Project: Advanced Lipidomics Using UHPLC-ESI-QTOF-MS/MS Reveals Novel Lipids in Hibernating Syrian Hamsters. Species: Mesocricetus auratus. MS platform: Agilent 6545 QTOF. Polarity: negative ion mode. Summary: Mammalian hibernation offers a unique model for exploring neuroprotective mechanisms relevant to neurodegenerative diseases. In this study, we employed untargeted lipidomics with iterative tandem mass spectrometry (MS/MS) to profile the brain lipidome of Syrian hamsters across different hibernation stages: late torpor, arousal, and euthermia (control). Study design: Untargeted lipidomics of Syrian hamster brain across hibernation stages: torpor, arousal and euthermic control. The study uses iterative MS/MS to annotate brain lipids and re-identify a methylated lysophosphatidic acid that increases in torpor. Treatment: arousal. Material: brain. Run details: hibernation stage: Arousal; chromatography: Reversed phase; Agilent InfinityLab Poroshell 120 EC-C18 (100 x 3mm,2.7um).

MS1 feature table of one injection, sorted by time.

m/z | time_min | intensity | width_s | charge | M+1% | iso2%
1542.851 | 5.41 | 1.3e3 | 5 | 1 | 96 | 56
970.474 | 5.41 | 1.1e3 | 4 | - | - | -
767.485 | 5.42 | 2.1e3 | 4 | 1 | 47 | -
1051.473 | 5.42 | 1.5e3 | 9 | 1 | 66 | 32
999.481 | 5.43 | 2.4e3 | 10 | 2 | 94 | -
1040.482 | 5.43 | 1.4e3 | 4 | 2 | 101 | -
519.284 | 5.43 | 1.2e3 | 25 | - | - | -
1062.466 | 5.43 | 1.1e3 | 9 | 2 | 102 | -
854.497 | 5.43 | 9.5e2 | 10 | - | - | -
1019.956 | 5.43 | 7.7e2 | 31 | - | - | -
800.936 | 5.43 | 7.6e2 | 5 | 2 | 80 | -
242.056 | 5.44 | 1.2e3 | 4 | - | - | -
1041.485 | 5.44 | 1.0e3 | 8 | - | - | -
867.185 | 5.44 | 4.9e3 | 4 | 1 | 76 | 90
297.047 | 5.44 | 4.4e3 | 4 | 1 | 26 | 16
149.009 | 5.44 | 4.0e3 | 4 | 1 | 13 | -
373.044 | 5.44 | 7.0e2 | 4 | - | - | -
943.220 | 5.45 | 9.2e2 | 3 | 1 | 78 | 75
226.026 | 5.45 | 8.2e2 | 4 | - | - | -
405.284 | 5.46 | 8.6e2 | 3 | - | - | -
881.517 | 5.48 | 1.6e3 | 6 | 1 | 48 | 24
597.430 | 5.48 | 1.5e3 | 4 | 1 | 45 | -
660.425 | 5.48 | 7.8e2 | 4 | - | - | -
425.363 | 5.49 | 3.2e3 | 47 | - | - | -
817.502 | 5.49 | 1.2e3 | 4 | 1 | 50 | -
981.460 | 5.49 | 6.9e2 | 3 | - | - | -
1010.472 | 5.50 | 1.9e3 | 10 | 2 | 89 | -
1051.974 | 5.50 | 1.4e3 | 10 | 1 | 42 | -
939.464 | 5.50 | 8.6e2 | 4 | 1 | 68 | -
969.471 | 5.51 | 1.6e3 | 10 | 2 | 97 | -
1021.465 | 5.51 | 8.8e2 | 10 | 2 | 92 | -
958.480 | 5.52 | 4.8e3 | 5 | 2 | 104 | -
176.948 | 5.52 | 1.1e3 | 104 | - | - | -
1000.983 | 5.52 | 7.7e2 | 11 | - | - | -
376.286 | 5.53 | 8.9e2 | 4 | - | - | -
441.032 | 5.54 | 8.2e2 | 52 | - | - | -
819.515 | 5.54 | 7.9e2 | 9 | - | - | -
459.367 | 5.55 | 1.2e3 | 4 | 1 | 26 | -
778.513 | 5.56 | 3.3e3 | 5 | 1 | 67 | 21
820.523 | 5.57 | 2.1e3 | 5 | 1 | 46 | 25
